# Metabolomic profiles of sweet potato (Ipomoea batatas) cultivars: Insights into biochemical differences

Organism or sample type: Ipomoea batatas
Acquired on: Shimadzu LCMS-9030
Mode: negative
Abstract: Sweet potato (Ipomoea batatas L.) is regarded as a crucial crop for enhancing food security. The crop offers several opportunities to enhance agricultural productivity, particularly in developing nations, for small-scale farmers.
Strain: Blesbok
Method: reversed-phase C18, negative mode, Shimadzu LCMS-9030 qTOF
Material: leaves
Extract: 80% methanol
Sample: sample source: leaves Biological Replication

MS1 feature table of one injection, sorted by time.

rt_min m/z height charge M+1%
7.22 596.8333 1.4e3 - -
7.22 579.6386 1.4e3 - -
7.22 580.9522 1.0e3 - -
7.22 596.6603 1.0e3 - -
7.22 580.7525 9.4e2 - -
7.22 596.1286 1.6e3 - -
7.22 595.9331 1.5e3 - -
7.22 596.0230 1.4e3 - -
7.22 597.5300 1.1e3 3 58
7.22 597.2081 1.0e3 - -
7.22 597.2380 9.8e2 - -
7.23 595.5470 2.6e3 - -
7.23 596.9791 1.6e3 1 48
7.23 597.1023 1.3e3 2 53
7.23 580.9217 1.2e3 - -
7.23 596.6121 1.1e3 - -
7.23 679.2108 9.8e2 - -
7.23 595.8591 2.9e3 - -
7.23 580.1746 2.4e3 - -
7.23 579.8806 1.4e3 - -
7.23 596.1587 2.4e3 - -
7.23 595.8353 2.0e3 3 83
7.23 595.6873 1.7e3 - -
7.23 271.2280 1.4e3 - -
7.23 579.8646 1.1e3 - -
7.23 580.9788 1.1e3 - -
7.24 596.2386 1.5e3 2 86
7.24 597.4441 1.4e3 - -
7.24 735.2092 1.3e3 1 69
7.24 596.5890 1.3e3 - -
7.24 579.5164 1.2e3 - -
7.24 580.5188 9.6e2 - -
7.24 595.9211 2.1e3 - -
7.24 733.2204 1.0e3 - -
7.24 597.0352 1.5e3 - -
7.24 870.3786 1.3e3 - -
7.24 583.2880 1.1e3 - -
7.25 596.9480 1.8e3 - -
7.25 596.5755 1.8e3 - -
7.25 595.7512 1.2e3 - -
7.25 596.5590 2.1e3 - -
7.25 581.4371 1.4e3 - -
7.25 596.6239 1.4e3 - -
7.25 597.4963 1.2e3 1 45
7.25 581.0079 1.0e3 - -
7.26 595.9855 2.0e3 - -
7.26 595.8022 1.4e3 - -
7.26 579.1865 2.6e3 - -
7.26 596.8946 2.0e3 - -
7.26 595.7148 1.3e3 - -
7.26 597.9535 1.2e3 - -
7.27 595.9692 1.8e3 - -
7.27 595.6753 1.5e3 - -
7.27 597.2460 1.4e3 - -
7.27 580.1575 2.9e3 - -
7.27 597.4097 1.5e3 - -
7.27 649.2768 1.1e3 - -
7.27 731.2657 3.4e3 1 30
7.27 715.2569 2.6e3 1 39
7.27 579.0771 1.4e3 - -
7.27 805.2077 8.9e2 - -
7.28 596.1963 2.3e3 - -
7.28 596.0979 1.9e3 - -
7.28 597.0324 1.7e3 - -
7.28 596.4126 3.0e3 - -
7.28 596.4663 2.5e3 - -
7.28 580.1332 1.7e3 - -
7.28 595.9277 1.4e3 - -
7.28 579.8935 1.2e3 2 105
7.28 596.1569 1.5e3 - -
7.29 579.0908 2.0e3 - -
7.29 581.4112 1.4e3 - -
7.29 597.1747 1.1e3 - -
7.29 595.7933 9.9e2 - -
7.29 596.5377 1.6e3 - -
7.29 313.1675 1.5e3 - -
7.29 595.9586 1.3e3 - -
7.29 553.3163 1.3e3 - -
7.29 579.6363 1.2e3 - -
7.29 595.6976 1.2e3 - -
7.29 579.9904 1.1e3 - -
7.29 579.5369 1.5e3 - -
7.29 434.1843 1.4e3 2 64
7.29 599.4120 1.2e3 1 56
7.29 579.6793 1.1e3 - -
7.29 579.7916 9.0e2 - -
7.30 464.1520 2.5e3 - -
7.30 144.9232 1.6e3 - -
7.30 951.4797 1.3e3 - -
7.30 248.9605 1.3e3 - -
7.30 397.2271 3.3e3 - -
7.30 406.1459 2.0e3 - -
7.30 426.1521 1.6e3 - -
7.30 580.0764 1.6e3 3 169
7.30 799.2526 1.4e3 - -
7.30 595.5857 1.1e3 - -
7.30 279.1643 1.0e3 - -
7.30 660.3673 9.8e2 - -
7.30 384.9360 9.0e2 - -
7.31 427.1448 3.5e3 - -
7.31 579.4497 3.3e3 - -
7.31 441.2537 2.5e3 1 32
7.31 683.4668 1.8e3 - -
7.31 783.2457 1.0e3 - -
7.31 596.5467 1.0e3 - -
7.31 661.4833 9.8e2 - -
7.31 719.2591 9.6e2 1 65
7.31 580.7813 9.5e2 - -
7.31 423.1471 9.4e2 - -
7.31 581.4347 9.3e2 - -
7.31 657.3689 3.1e3 1 48
7.31 425.2702 2.0e3 - -
7.31 375.1485 1.6e3 - -
7.31 923.5240 1.5e3 1 52
7.31 710.4861 1.4e3 - -
7.31 595.6775 1.2e3 - -
7.31 479.3144 9.3e2 - -
7.31 595.0951 1.2e3 - -
7.31 580.7161 1.2e3 - -
7.31 561.1237 1.1e3 - -
7.31 952.4804 9.7e2 - -
7.31 463.2477 9.5e2 - -
7.31 398.2307 9.2e2 - -
7.32 398.1149 2.7e3 1 35
7.32 579.1934 2.4e3 - -
7.32 130.9439 2.2e3 - -
7.32 535.3868 2.2e3 - -
7.32 579.1160 1.7e3 - -
7.32 112.9853 1.4e3 - -
7.32 595.9865 1.3e3 - -
7.32 495.1326 1.0e3 - -
7.32 465.1540 9.8e2 - -
7.32 654.3611 9.5e2 - -
7.32 493.1366 1.7e3 - -
7.32 580.1868 1.4e3 - -
7.32 132.9231 1.4e3 - -
7.32 713.5131 1.0e3 - -
7.32 422.1427 9.5e2 - -
7.32 567.2859 1.9e3 1 50
7.32 533.2902 1.7e3 - -
7.32 596.2237 1.5e3 - -
7.32 580.2333 1.2e3 3 119
7.32 696.3710 1.1e3 - -
7.32 580.0961 1.1e3 - -
7.32 316.9487 1.0e3 - -
7.33 580.1445 1.9e3 - -
7.33 659.3655 1.7e3 - -
7.33 869.5236 1.3e3 - -
7.33 684.4705 1.0e3 - -
7.33 576.3314 9.9e2 - -
7.33 697.3735 9.7e2 - -
7.33 595.9123 9.5e2 - -
7.33 580.4046 1.7e3 - -
7.33 475.2636 1.3e3 - -
7.33 117.9282 1.2e3 - -
7.34 595.4527 2.8e3 - -
7.34 905.4745 1.2e3 - -
7.34 395.2211 1.1e3 - -
7.34 612.2550 9.1e2 - -
7.34 579.1817 2.9e3 - -
7.34 812.5019 1.6e3 - -
7.34 685.4824 1.5e3 - -
7.35 445.3399 1.2e3 - -
7.35 477.4256 1.2e3 - -
7.35 506.3264 1.7e3 - -
7.35 485.2771 1.5e3 - -
7.35 445.4506 1.2e3 - -
7.35 938.4560 9.1e2 - -
7.36 446.3679 3.4e3 - -
7.36 445.3871 3.4e3 - -
7.36 481.3908 3.3e3 - -
7.36 501.2246 2.3e3 1 28
7.36 477.3994 2.0e3 - -
7.36 579.1636 1.2e3 - -
7.36 477.1774 1.2e3 - -
7.36 596.4802 1.2e3 - -
7.36 477.0416 1.2e3 - -
7.36 595.1339 1.1e3 - -
7.36 581.2112 1.7e3 1 34
7.36 579.4126 1.3e3 - -
7.36 476.5111 1.3e3 - -
7.36 482.1435 9.8e2 - -
7.37 481.3619 1.2e3 - -
7.37 136.8917 1.0e3 - -
7.38 596.1884 1.6e3 - -
7.38 481.5474 1.3e3 - -
7.38 481.6693 9.9e2 - -
7.38 508.2773 3.1e3 - -
7.38 445.7644 2.6e3 - -
7.38 944.5041 1.7e3 1 55
7.38 503.1959 1.4e3 - -
7.38 278.1580 1.3e3 - -
7.38 481.4701 9.0e2 - -
7.38 445.8997 2.0e3 - -
7.39 528.1596 2.0e3 1 43
7.39 446.5722 1.8e3 - -
7.39 446.8373 1.6e3 1 40
7.39 482.1397 1.2e3 - -
7.39 445.5098 2.0e3 - -
7.39 482.0604 1.3e3 - -
7.39 481.6489 1.3e3 - -
7.39 433.3634 1.2e3 - -
7.39 595.1646 2.9e3 - -
7.39 476.1778 2.2e3 - -
7.39 481.6220 1.4e3 2 92
7.39 482.3537 1.1e3 - -
7.39 482.7012 1.0e3 - -
7.39 585.1554 9.7e2 - -
7.39 549.1613 8.9e2 - -
7.40 596.4575 1.3e3 - -
7.40 586.1636 1.3e3 - -
7.40 447.6390 1.1e3 - -
7.40 596.2414 1.0e3 - -
7.40 579.1901 2.5e3 - -
7.40 543.2143 2.1e3 1 37
7.40 579.4127 1.6e3 - -
7.40 565.1907 1.3e3 - -
7.40 980.5287 1.1e3 - -
7.41 481.4839 2.4e3 - -
7.41 445.9978 2.2e3 - -
7.41 446.6472 2.0e3 2 61
7.41 446.6001 1.9e3 - -
7.41 481.8032 1.9e3 - -
7.41 600.1597 1.7e3 - -
7.41 447.0361 1.4e3 3 100
7.41 599.1714 1.4e3 - -
7.41 483.0620 9.2e2 - -
7.41 596.1467 9.1e2 - -
7.41 446.7463 2.2e3 - -
7.41 566.1353 1.7e3 1 42
7.41 446.1456 1.4e3 - -
7.41 447.5811 1.3e3 3 47
7.41 916.5061 1.0e3 - -
7.41 482.9218 1.0e3 - -
7.41 447.5493 9.6e2 - -
7.41 879.4823 2.7e3 1 67
7.41 446.0749 2.5e3 - -
7.41 481.5059 2.0e3 - -
7.41 481.9124 1.8e3 - -
7.41 482.0415 1.6e3 - -
7.41 482.5941 1.3e3 - -
7.41 922.5238 1.1e3 - -
7.42 927.5031 3.5e3 1 47
7.42 445.8824 1.7e3 - -
7.42 596.4193 1.6e3 - -
7.42 482.7500 1.4e3 - -
7.42 447.6100 1.3e3 2 62
7.42 595.5538 1.1e3 - -
7.42 482.4602 9.9e2 - -
7.42 447.4979 9.3e2 - -
7.42 915.4997 2.6e3 - -
7.42 446.6267 2.3e3 - -
7.42 445.6204 1.4e3 - -
7.42 481.5819 1.1e3 - -
7.42 482.1588 1.0e3 3 115
7.43 950.4883 3.2e3 1 35
7.43 446.7741 2.0e3 - -
7.43 446.5470 1.7e3 - -
7.43 482.7243 1.3e3 - -
7.43 447.1736 1.3e3 - -
7.43 446.4687 1.1e3 - -
7.43 447.5246 1.0e3 - -
7.43 482.6200 1.0e3 3 88
7.43 564.1813 9.6e2 - -
7.43 483.1630 9.6e2 - -
7.43 561.1584 8.9e2 - -
7.43 445.7600 3.0e3 - -
7.43 555.1589 2.7e3 - -
7.43 476.3991 2.5e3 - -
7.43 446.1989 2.3e3 - -
7.43 481.5618 1.7e3 - -
7.43 445.6048 1.3e3 - -
7.43 481.7664 1.3e3 - -
7.43 578.2071 1.2e3 - -
7.43 482.6459 1.2e3 - -
7.43 445.6360 1.2e3 - -
7.43 482.5121 1.1e3 - -
7.43 447.7278 1.1e3 - -
7.43 985.5064 2.7e3 1 54
7.43 481.6074 2.2e3 3 77
7.43 446.0225 2.0e3 - -
7.43 556.2023 1.6e3 - -
7.43 555.3997 1.6e3 - -
7.43 445.7430 1.5e3 - -
7.43 482.8011 1.3e3 - -
7.43 596.1854 1.1e3 - -
7.44 565.1391 1.6e3 - -
7.44 446.0517 1.4e3 - -
7.44 481.8650 1.4e3 - -
7.44 446.9718 1.1e3 - -
7.44 543.1682 3.0e3 1 44
7.44 445.7104 2.4e3 - -
7.44 446.6727 2.3e3 - -
7.44 447.0999 1.4e3 - -
7.44 446.8677 1.2e3 - -
7.44 481.5424 1.1e3 - -
7.44 446.5221 1.9e3 - -
7.44 447.0690 1.4e3 - -
7.44 482.8569 1.3e3 3 63
7.44 446.1282 1.0e3 - -
7.45 446.6984 2.1e3 2 53
7.45 445.5280 1.5e3 - -
7.45 596.4080 1.4e3 - -
7.45 555.5039 1.1e3 - -
7.45 482.8879 1.0e3 - -
7.45 556.0345 9.4e2 - -
7.45 483.0933 9.2e2 - -
7.45 577.2070 2.8e3 - -
7.45 482.3687 2.7e3 - -
7.45 481.9848 1.5e3 - -
7.45 555.5959 1.2e3 - -
7.45 481.6419 1.1e3 - -
7.46 556.1538 3.4e3 - -
7.46 481.6331 2.5e3 2 82
7.46 555.9807 2.1e3 - -
7.46 481.7521 1.8e3 - -
7.46 446.2042 1.5e3 - -
7.46 893.4886 1.5e3 - -
7.46 445.5752 2.7e3 - -
7.46 445.7869 2.6e3 - -
7.46 446.3930 2.4e3 2 46
7.46 446.8041 2.0e3 - -
7.46 446.7214 1.9e3 - -
7.46 555.7428 1.9e3 - -
7.46 481.7186 1.7e3 - -
7.46 445.9470 1.7e3 2 83
7.46 557.0732 1.5e3 - -
7.46 447.6936 1.5e3 - -
7.46 556.0669 1.3e3 - -
7.46 482.7019 1.0e3 - -
7.46 482.1203 1.9e3 - -
7.46 445.8366 1.9e3 3 122
7.46 446.4949 1.8e3 - -
7.46 447.6690 1.7e3 - -
7.46 595.4513 1.4e3 1 56
7.46 481.9439 1.4e3 - -
7.46 556.8424 1.4e3 - -
7.46 557.1383 1.1e3 - -
7.46 482.0107 1.1e3 - -
7.46 655.2119 1.0e3 - -
7.47 445.8750 2.9e3 - -
7.47 445.9223 2.5e3 - -
7.47 555.7727 1.7e3 - -
7.47 482.3525 1.1e3 - -
7.47 557.1066 1.0e3 - -
7.47 433.3471 1.0e3 - -
7.47 445.5478 2.5e3 2 63
7.47 481.7102 1.7e3 - -
7.47 555.9376 1.4e3 - -
7.47 447.1222 1.2e3 - -
7.47 445.1905 1.2e3 - -
7.48 445.6831 2.8e3 - -
7.48 555.7995 1.9e3 - -
7.48 556.8081 1.5e3 - -
7.48 482.6754 1.3e3 - -
7.48 556.4963 1.3e3 3 105
7.48 447.0020 1.1e3 - -
7.48 556.5786 1.0e3 - -
7.48 533.1624 9.4e2 - -
7.48 446.9435 9.0e2 - -
7.48 556.1836 3.3e3 - -
7.48 445.9715 2.6e3 - -
7.48 556.0857 2.0e3 - -
7.48 482.0308 1.6e3 - -
7.48 482.7767 1.4e3 - -
7.48 445.6527 2.1e3 - -
7.48 481.8632 1.3e3 - -
7.48 557.5155 9.0e2 - -
7.49 481.9849 1.7e3 - -
7.49 556.4496 1.6e3 - -
7.49 557.0367 1.6e3 - -
7.49 556.9712 1.4e3 - -
7.49 447.7268 1.4e3 - -
7.49 557.8600 1.3e3 - -
7.49 445.1696 1.2e3 - -
7.49 556.5421 1.0e3 - -
7.49 557.4813 9.2e2 - -
7.49 482.3884 3.6e3 - -
7.49 559.2917 1.7e3 - -
7.49 555.8724 1.5e3 - -
7.49 556.6899 1.4e3 - -
7.49 556.1239 2.0e3 3 84
7.49 555.5700 1.4e3 3 99
7.49 557.0016 1.3e3 - -
7.49 482.1674 1.1e3 - -
7.50 556.7212 1.1e3 - -
7.50 481.6606 9.4e2 - -
7.50 556.7473 8.9e2 - -
7.50 555.5311 2.6e3 1 47
7.50 446.0009 1.6e3 - -
7.50 555.7132 1.3e3 - -
7.50 556.4893 1.2e3 - -
7.50 481.4684 1.2e3 - -
7.51 446.0700 2.7e3 - -
7.51 556.2300 1.9e3 - -
7.51 446.9221 1.4e3 - -
7.51 555.4847 1.3e3 - -
7.51 557.2226 9.8e2 - -
7.51 556.2120 3.2e3 - -
7.51 555.6312 1.9e3 - -
